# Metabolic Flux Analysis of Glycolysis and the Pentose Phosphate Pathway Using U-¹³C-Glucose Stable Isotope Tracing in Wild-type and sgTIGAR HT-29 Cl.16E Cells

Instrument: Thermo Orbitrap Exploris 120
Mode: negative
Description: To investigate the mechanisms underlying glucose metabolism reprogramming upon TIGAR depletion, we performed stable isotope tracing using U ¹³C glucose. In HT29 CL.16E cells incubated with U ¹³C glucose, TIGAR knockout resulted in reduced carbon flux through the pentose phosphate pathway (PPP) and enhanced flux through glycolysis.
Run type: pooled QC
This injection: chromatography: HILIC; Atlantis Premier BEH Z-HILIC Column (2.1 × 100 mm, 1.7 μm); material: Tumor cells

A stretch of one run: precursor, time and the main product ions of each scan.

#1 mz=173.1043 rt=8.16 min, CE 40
76.9704 7
131.0828 9
154.9475 100

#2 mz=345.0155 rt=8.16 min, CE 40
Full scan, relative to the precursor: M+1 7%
59.0139 87
141.0172 76
201.0710 19
202.0788 100
203.0872 76
246.9817 15
325.3422 6

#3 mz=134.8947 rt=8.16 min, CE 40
66.0098 27
92.0254 3
93.0207 14
99.9259 5
108.0316 14
134.8948 100

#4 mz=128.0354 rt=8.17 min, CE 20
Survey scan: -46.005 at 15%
127.8973 6
128.0352 100

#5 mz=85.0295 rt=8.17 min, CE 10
57.9937 25
85.0296 100

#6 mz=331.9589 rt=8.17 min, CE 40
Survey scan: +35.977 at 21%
61.9884 78
143.9920 12
172.0417 5
201.0712 20
202.0788 100
203.0868 71
249.9563 12
311.0391 5

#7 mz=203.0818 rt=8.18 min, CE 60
59.0139 100
61.9887 16
121.9752 7
174.9417 7
185.0525 7
201.0715 39

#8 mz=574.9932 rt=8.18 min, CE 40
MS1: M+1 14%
59.0140 17
59.8969 5
102.0288 5
137.0733 5
141.0169 22
198.9165 4
201.0711 23
202.0788 100
203.0869 80
246.9810 25
328.9833 26

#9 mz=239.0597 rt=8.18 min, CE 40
74.9908 11
91.0223 7
116.9726 3
149.0100 3
173.1112 3
175.9303 4
196.9796 5
201.0703 17
202.0788 63
203.0872 42
223.0281 100

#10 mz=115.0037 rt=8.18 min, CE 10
71.0140 100
115.0038 90

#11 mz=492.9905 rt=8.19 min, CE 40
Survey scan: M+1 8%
59.0140 34
109.9253 5
141.0172 29
201.0711 20
202.0788 100
203.0871 61
246.9815 36
266.2425 6
269.7646 5
290.9011 5
328.9829 32

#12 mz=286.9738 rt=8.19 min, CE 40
59.0139 40
68.9690 4
201.0720 29
202.0788 100
203.0866 64
204.9700 24
252.1498 5

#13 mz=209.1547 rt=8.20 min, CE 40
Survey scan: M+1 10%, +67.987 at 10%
120.0216 7
121.0297 23
153.0895 6
201.0712 35
202.0788 100
203.0866 88
209.1547 37

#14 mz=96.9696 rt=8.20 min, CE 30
78.9591 100
93.0403 6
96.9699 66

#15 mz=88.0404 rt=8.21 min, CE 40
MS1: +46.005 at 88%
50.1065 3
59.0135 3
70.3078 3
88.0405 100

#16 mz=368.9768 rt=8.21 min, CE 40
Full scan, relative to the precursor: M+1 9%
56.9498 4
59.0138 31
201.0717 25
202.0566 3
202.0788 100
203.0520 5
203.0869 77
204.9704 26
270.9398 4
286.9748 5

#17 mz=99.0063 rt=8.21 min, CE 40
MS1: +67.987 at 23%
59.0139 100
70.4437 5
85.1412 5

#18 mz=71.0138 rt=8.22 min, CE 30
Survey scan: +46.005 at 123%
51.5836 30
71.0139 100

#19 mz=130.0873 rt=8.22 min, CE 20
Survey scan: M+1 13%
61.9883 4
130.0874 100

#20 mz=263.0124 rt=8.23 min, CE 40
59.0139 57
141.0167 21
201.0709 29
202.0788 100
203.0872 88

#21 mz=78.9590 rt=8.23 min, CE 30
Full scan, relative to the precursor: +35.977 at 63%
65.9058 6
78.9590 100

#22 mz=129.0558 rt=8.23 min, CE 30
63.1470 90
64.5161 69
68.2684 77
81.7758 76
95.6154 73
108.9915 68
129.0556 100

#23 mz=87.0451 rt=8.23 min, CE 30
81.9318 28
87.0454 100

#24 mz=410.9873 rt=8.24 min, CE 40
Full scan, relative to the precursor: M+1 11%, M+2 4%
59.0138 73
141.0170 56
182.9881 4
201.0714 26
202.0788 100
203.0869 71
246.9812 74
328.9840 22

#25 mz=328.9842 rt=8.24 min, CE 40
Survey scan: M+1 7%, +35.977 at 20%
59.0139 96
141.0171 38
162.9826 5
166.9099 3
182.9886 5
201.0721 22
202.0788 100
203.0875 71
224.2780 4
230.0118 3
246.9816 57

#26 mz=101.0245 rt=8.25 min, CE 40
55.5279 100
70.3954 87
80.7112 85
90.3059 75

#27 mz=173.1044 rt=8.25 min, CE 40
76.9701 5
131.0830 11
154.9475 100
159.0221 3

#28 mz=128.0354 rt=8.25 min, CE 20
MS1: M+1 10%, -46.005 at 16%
112.0813 3
115.1159 3
128.0354 100

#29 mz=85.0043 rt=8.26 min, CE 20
52.2201 82
74.6239 84
75.5100 100

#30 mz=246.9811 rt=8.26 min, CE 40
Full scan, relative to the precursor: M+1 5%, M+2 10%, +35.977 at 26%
51.0688 3
51.9750 3
59.0139 100
141.0168 40
201.0714 22
202.0788 78
203.0873 62
246.9813 3

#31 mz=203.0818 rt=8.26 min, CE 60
58.0582 8
59.0139 100
61.9886 27
145.8241 9
200.0742 8
201.0716 60

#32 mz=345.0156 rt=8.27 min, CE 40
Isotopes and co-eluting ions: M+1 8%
59.0138 64
70.8974 4
134.1136 4
141.0170 47
201.0708 29
202.0788 100
202.1027 7
203.0870 72
220.2185 4
246.9812 12
322.3734 4

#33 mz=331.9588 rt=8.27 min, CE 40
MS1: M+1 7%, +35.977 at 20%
51.9048 4
61.9884 70
143.9918 12
192.8442 4
201.0710 27
202.0788 100
203.0867 74
249.9566 13

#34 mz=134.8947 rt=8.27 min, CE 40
65.0150 2
66.0098 26
92.0253 2
93.0207 12
99.9257 3
108.0317 15
120.8986 1
134.8948 100

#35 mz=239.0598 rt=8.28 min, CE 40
74.9909 8
91.0222 6
100.9911 2
110.0258 3
116.9284 3
127.8271 3
201.0717 17
202.0788 65
203.0868 53
206.9966 3
223.0282 100

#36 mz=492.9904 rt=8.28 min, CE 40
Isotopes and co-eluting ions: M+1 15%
59.0138 24
110.9170 4
126.0022 3
141.0172 17
164.0780 4
168.1455 4
199.7887 3
201.0726 25
202.0788 100
202.9779 4
203.0868 76
246.9823 22
306.2272 4
328.9832 17

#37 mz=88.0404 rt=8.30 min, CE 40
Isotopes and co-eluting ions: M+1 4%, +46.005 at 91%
58.4795 3
62.7420 4
65.9733 4
88.0404 100

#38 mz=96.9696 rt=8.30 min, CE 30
78.9591 100
87.9794 7
95.0782 7
96.9699 72

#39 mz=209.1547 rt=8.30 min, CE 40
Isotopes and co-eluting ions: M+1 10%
54.9223 5
120.0217 6
121.0295 20
201.0716 29
202.0788 100
203.0871 84
209.1547 36

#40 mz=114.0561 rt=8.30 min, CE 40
51.9069 4
60.0623 4
114.0559 100

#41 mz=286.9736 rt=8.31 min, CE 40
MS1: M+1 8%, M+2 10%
59.0138 46
201.0717 15
202.0788 100
203.0866 71
204.9711 20

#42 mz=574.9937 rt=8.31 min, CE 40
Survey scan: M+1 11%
59.0141 20
141.0170 14
185.1851 5
201.0721 23
202.0788 100
203.0872 82
227.8044 4
246.9818 24
328.9847 27
370.9181 5

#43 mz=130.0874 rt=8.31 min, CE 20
61.9882 4
78.0445 2
130.0875 100

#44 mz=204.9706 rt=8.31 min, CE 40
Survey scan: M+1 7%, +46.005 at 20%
59.0139 60
99.0065 6
201.0709 28
202.0788 100
203.0867 90

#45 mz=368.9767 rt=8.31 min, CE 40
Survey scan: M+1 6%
59.0139 37
141.0182 6
146.0619 5
188.9399 9
201.0722 22
202.0180 4
202.0788 100
203.0870 68
204.9707 36
206.9508 6
286.9745 12

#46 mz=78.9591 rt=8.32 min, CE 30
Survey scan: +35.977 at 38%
76.9815 7
78.9591 100

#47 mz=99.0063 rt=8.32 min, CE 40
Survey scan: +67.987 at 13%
59.0138 100
76.9163 5
99.0079 8

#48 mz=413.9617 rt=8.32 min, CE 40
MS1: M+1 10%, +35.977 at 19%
61.9885 41
143.9916 8
201.0717 20
202.0788 100
203.0876 73
249.9559 15

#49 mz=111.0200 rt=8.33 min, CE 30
58.8014 12
65.4631 14
98.0661 12
102.6062 14
108.5320 13
111.0204 100

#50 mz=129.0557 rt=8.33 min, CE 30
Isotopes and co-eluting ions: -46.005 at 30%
75.0994 47
129.0561 100

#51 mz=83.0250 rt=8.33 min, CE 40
52.6485 5
58.8609 5
68.0016 7
83.0251 100
